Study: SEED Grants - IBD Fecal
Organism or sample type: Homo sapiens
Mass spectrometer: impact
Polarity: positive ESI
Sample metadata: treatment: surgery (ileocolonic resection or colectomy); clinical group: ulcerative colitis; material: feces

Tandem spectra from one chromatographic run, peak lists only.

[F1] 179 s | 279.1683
103.0520 0.243, 120.0788 1.000
121.0814 0.107, 180.0173 0.095
222.0770 0.056, 235.0788 0.055

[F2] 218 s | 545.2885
87.0434 0.035, 199.0951 0.037
277.0979 0.038, 349.1841 0.035
520.2658 0.043, 520.7643 0.036
542.2760 0.527, 542.7798 0.252
543.2791 0.146, 543.7806 0.046
545.2837 1.000

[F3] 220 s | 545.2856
133.0836 0.057, 305.1495 0.043
349.1823 0.040, 393.2081 0.050
481.2620 0.040, 520.7592 0.042
542.2776 0.465, 542.7769 0.298
543.2796 0.141, 545.2845 1.000

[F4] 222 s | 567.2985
133.0824 0.025, 277.0949 0.017
305.1597 0.025, 349.1822 0.020
393.2061 0.025, 394.2061 0.026
437.2323 0.036, 481.2654 0.018
542.2727 0.026, 564.2901 0.392
564.7920 0.204, 565.2963 0.098
565.7982 0.034, 567.3005 1.000

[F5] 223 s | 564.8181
89.0580 0.909, 133.0831 1.000
155.0747 0.500, 251.0723 0.386
261.1329 0.386, 393.2108 0.723
437.2264 0.581, 481.2554 0.462

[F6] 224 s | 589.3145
133.0849 0.040, 217.1030 0.015
261.1317 0.013, 305.1543 0.019
349.1828 0.019, 437.2370 0.021
558.0223 0.021, 564.2920 0.017
564.8064 0.024, 586.3033 0.291
586.8042 0.179, 587.3064 0.092
587.8142 0.015, 589.3118 1.000

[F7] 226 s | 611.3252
133.0844 0.049, 175.1016 0.018
217.1044 0.026, 287.1514 0.023
305.1522 0.025, 344.1681 0.020
349.1811 0.025, 393.2104 0.017
586.3102 0.017, 608.3188 0.342
608.8174 0.247, 609.3184 0.141
609.8194 0.029, 611.3249 1.000

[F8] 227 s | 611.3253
89.0581 0.023, 133.0830 0.024
261.1339 0.017, 305.1536 0.015
349.1802 0.022, 393.2096 0.023
437.2362 0.023, 481.2681 0.019
586.8077 0.014, 608.3162 0.311
608.8168 0.150, 609.3208 0.097
609.8215 0.018, 611.3255 1.000

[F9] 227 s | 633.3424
89.0608 0.041, 133.0830 0.080
393.2065 0.048, 437.2327 0.032
608.3138 0.038, 630.3328 0.265
630.8314 0.229, 631.3272 0.072
631.8229 0.054, 633.3404 1.000

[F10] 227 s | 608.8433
133.0827 0.748, 137.0577 0.288
177.1113 0.653, 217.1040 0.372
261.1319 0.391, 305.1602 0.442
343.1652 1.000, 344.1680 0.318
349.1880 0.547, 393.2122 0.795
415.1995 0.277, 437.2260 0.620
586.3021 0.423, 607.3151 0.354

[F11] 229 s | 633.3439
89.0583 0.021, 133.0839 0.033
177.1111 0.015, 349.1823 0.016
393.2092 0.016, 437.2386 0.020
481.2627 0.016, 608.3139 0.014
608.8214 0.019, 630.3293 0.326
630.8301 0.185, 631.3294 0.078
631.8356 0.027, 633.3386 1.000

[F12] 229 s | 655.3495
133.0832 0.086, 177.1113 0.069
349.1781 0.037, 437.2333 0.035
630.3320 0.047, 630.8229 0.033
652.3455 0.267, 652.8484 0.198
653.3367 0.091, 653.8271 0.040
655.3487 1.000

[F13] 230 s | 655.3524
89.0586 0.023, 133.0837 0.048
177.1105 0.022, 261.1272 0.016
349.1798 0.014, 393.2061 0.018
437.2317 0.014, 481.2592 0.014
630.3242 0.022, 652.3420 0.274
652.8457 0.169, 653.3454 0.072
653.8488 0.029, 655.3516 1.000

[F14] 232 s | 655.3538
89.0627 0.028, 133.0849 0.069
217.1047 0.022, 287.1504 0.022
305.1643 0.027, 331.1706 0.029
393.2105 0.043, 437.2325 0.046
481.2678 0.024, 652.3431 0.285
652.8466 0.128, 653.3466 0.105
653.8462 0.028, 655.3521 1.000

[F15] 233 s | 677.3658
89.0574 0.022, 133.0852 0.040
177.1110 0.020, 393.2015 0.015
437.2357 0.038, 481.2646 0.018
525.2842 0.019, 622.0287 0.012
652.3368 0.012, 674.3565 0.251
674.8569 0.169, 675.3597 0.054
675.8621 0.022, 677.3647 1.000

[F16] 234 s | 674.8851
89.0585 0.795, 133.0848 1.000
261.1329 0.424, 349.1841 0.528
393.2141 0.376, 437.2340 0.619
481.2485 0.571, 525.2838 0.486
569.3196 0.371, 653.3422 0.419

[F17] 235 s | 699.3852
87.0414 0.023, 89.0576 0.040
133.0858 0.052, 393.2086 0.043
437.2404 0.031, 482.2750 0.019
525.2929 0.049, 569.3002 0.024
622.0286 0.027, 696.3677 0.365
696.8690 0.218, 697.3718 0.104
697.8812 0.030, 699.3792 1.000

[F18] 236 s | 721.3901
89.0583 0.069, 133.0832 0.198
437.2342 0.051, 569.3224 0.050
718.3813 0.298, 718.8871 0.122
719.3828 0.125, 719.8896 0.102
721.3911 1.000

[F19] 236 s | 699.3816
89.0605 0.058, 133.0835 0.106
177.1103 0.051, 229.1530 0.042
349.1837 0.037, 375.2033 0.032
437.2284 0.034, 481.2616 0.059
525.2891 0.026, 696.3672 0.318
696.8708 0.159, 697.3760 0.095
697.8715 0.065, 699.3777 1.000

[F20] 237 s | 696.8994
89.0603 0.833, 133.0839 1.000
375.1982 0.360, 393.2079 0.335
525.2952 0.352

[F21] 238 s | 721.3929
133.0828 0.061, 137.0583 0.027
177.1100 0.037, 349.1784 0.057
393.2059 0.030, 437.2372 0.066
472.2079 0.192, 473.2102 0.052
474.2145 0.028, 481.2622 0.030
718.3829 0.171, 718.8805 0.154
719.3865 0.071, 721.3907 1.000

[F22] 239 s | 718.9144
89.0586 0.106, 133.0858 0.349
472.2105 1.000, 473.2093 0.218
481.2651 0.087, 595.2821 0.096

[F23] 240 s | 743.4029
89.0578 0.045, 133.0835 0.112
177.1104 0.090, 349.1845 0.045
481.2609 0.055, 525.2906 0.051
740.3920 0.180, 740.8993 0.142
741.3945 0.127, 741.8930 0.051
743.4054 1.000

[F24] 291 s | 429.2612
145.0978 0.017, 163.1146 0.018
253.1576 0.017, 335.2377 0.043
336.2409 0.024, 353.2473 0.126
354.2542 0.035, 355.2542 0.030
371.2610 0.038, 372.2632 0.018
399.7350 0.018, 409.2056 0.041
427.2156 0.106, 429.2618 1.000

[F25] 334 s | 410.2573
95.0842 0.164, 121.0969 0.171
133.0952 0.123, 159.1163 0.106
161.1265 0.114, 199.1414 0.165
241.1577 0.119, 319.2380 0.171
337.2520 0.539, 355.2638 1.000
356.2656 0.252, 357.2759 0.203
358.2805 0.112, 373.2709 0.146

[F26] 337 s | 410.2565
133.1010 0.392, 145.1014 0.310
215.1800 0.308, 309.2610 0.542
337.2563 0.317, 355.2607 1.000
356.2660 0.191, 392.2495 0.351
392.7466 0.341, 401.2512 0.450

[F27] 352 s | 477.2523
395.2271 0.092, 413.2379 0.149
414.2385 0.025, 431.2455 0.393
432.2491 0.127, 433.2485 0.035
449.2573 1.000, 450.2599 0.338
451.2627 0.034, 467.2654 0.151
468.2689 0.062

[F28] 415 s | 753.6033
109.1000 0.049, 135.1133 0.059
149.1333 0.075, 163.1479 0.101
181.1216 0.044, 191.1739 0.066
195.1367 0.088, 209.1553 0.046
249.1854 0.069, 277.2113 0.039
323.2719 0.095, 341.2826 0.177
359.2931 1.000, 360.2968 0.222

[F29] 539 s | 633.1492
355.0688 0.094, 357.0642 0.055
633.1479 1.000

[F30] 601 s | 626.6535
190.8998 0.130, 245.9366 0.037
393.9696 0.047, 456.9955 0.053
475.9924 0.036, 476.9814 0.045
478.9840 0.040, 541.0096 0.146
542.0062 0.046, 559.0216 0.071
622.0299 0.074, 623.0327 1.000
624.0357 0.850, 625.0380 0.082

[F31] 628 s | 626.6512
190.9010 0.125, 331.9564 0.038
393.9705 0.072, 476.9992 0.047
477.9904 0.045, 478.9911 0.067
540.0125 0.057, 541.0136 0.164
542.0076 0.107, 559.0168 0.078
622.0355 0.057, 623.0333 1.000
624.0325 0.747, 625.0342 0.092

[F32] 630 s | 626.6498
190.9014 0.099, 394.9733 0.036
414.9749 0.036, 456.9856 0.044
477.9908 0.033, 478.9938 0.056
540.0019 0.039, 541.0082 0.150
542.0054 0.046, 559.0187 0.054
622.0190 0.044, 623.0327 1.000
624.0348 0.660, 625.0329 0.102

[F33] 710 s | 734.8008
90.9754 0.116, 158.9616 0.543
159.9651 0.066, 226.9510 1.000
227.9513 0.052, 294.9395 0.146
362.9193 0.062
